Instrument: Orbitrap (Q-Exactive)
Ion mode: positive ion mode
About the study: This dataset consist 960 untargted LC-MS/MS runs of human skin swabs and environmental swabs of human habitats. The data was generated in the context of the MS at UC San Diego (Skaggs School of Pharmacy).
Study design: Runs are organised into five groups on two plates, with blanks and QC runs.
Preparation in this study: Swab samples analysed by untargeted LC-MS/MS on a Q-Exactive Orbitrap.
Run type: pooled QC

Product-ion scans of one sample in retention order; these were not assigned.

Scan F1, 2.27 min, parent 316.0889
105.0345 | 3%
108.0457 | 16%
116.0283 | 4%
149.0617 | 22%
156.0112 | 100%
157.0161 | 5%
259.2866 | 3%
271.0318 | 53%
272.0362 | 6%
273.0304 | 3%

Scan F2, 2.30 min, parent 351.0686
90.9779 | 7%
108.1416 | 1%
117.9115 | 2%
173.0947 | 36%
174.1005 | 7%
205.0844 | 42%
206.0901 | 3%
230.1424 | 3%
336.9358 | 2%
351.0688 | 100%

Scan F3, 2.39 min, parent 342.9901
89.0610 | 8%
105.0349 | 24%
116.0289 | 10%
148.0520 | 8%
163.0773 | 24%
184.0063 | 75%
299.0262 | 100%
300.0311 | 8%
327.2034 | 7%
342.9907 | 94%

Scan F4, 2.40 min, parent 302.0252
93.0349 | 24%
118.0249 | 21%
120.0446 | 35%
136.0394 | 47%
148.0505 | 60%
184.0063 | 100%
185.0098 | 31%
186.0046 | 87%
187.0055 | 25%
302.0263 | 34%

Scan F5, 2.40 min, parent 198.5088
100.0761 | 22%
125.0027 | 34%
128.9509 | 100%
135.9454 | 35%
146.9612 | 76%
153.9559 | 23%
155.0201 | 52%
158.9614 | 45%
187.0009 | 29%
196.0063 | 21%

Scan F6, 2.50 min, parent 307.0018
231.9577 | 1%
307.0023 | 100%

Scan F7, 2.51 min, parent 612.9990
328.9290 | 3%
328.9841 | 100%
329.9871 | 12%
330.9811 | 23%

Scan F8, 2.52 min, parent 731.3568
108.0447 | 25%
140.0697 | 15%
156.0112 | 100%
285.0203 | 55%
287.0169 | 22%
358.9873 | 45%
360.9915 | 17%
606.9904 | 7%
608.9886 | 12%
625.0001 | 7%

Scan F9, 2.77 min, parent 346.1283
189.7696 | 4%
214.0864 | 29%
228.1019 | 23%
238.0883 | 4%
256.1001 | 12%
300.0554 | 8%
300.0859 | 100%
301.0897 | 24%
318.0961 | 31%
319.1052 | 5%

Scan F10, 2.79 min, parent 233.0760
88.0223 | 8%
99.9872 | 27%
117.9989 | 17%
118.0877 | 6%
136.0093 | 4%
174.1303 | 3%
188.9702 | 5%
206.9801 | 10%
233.0759 | 100%

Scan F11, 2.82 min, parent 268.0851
189.0456 | 4%
209.0507 | 8%
227.0589 | 42%
244.8881 | 4%
245.0461 | 5%
245.0694 | 100%
246.0731 | 14%
251.0414 | 4%
263.0797 | 60%
264.0871 | 9%

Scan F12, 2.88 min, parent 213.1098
84.9609 | 12%
88.0762 | 24%
129.0496 | 13%
145.0446 | 14%
149.9414 | 4%
158.9299 | 4%
176.9398 | 6%
195.1325 | 5%
204.9361 | 4%
213.1100 | 100%
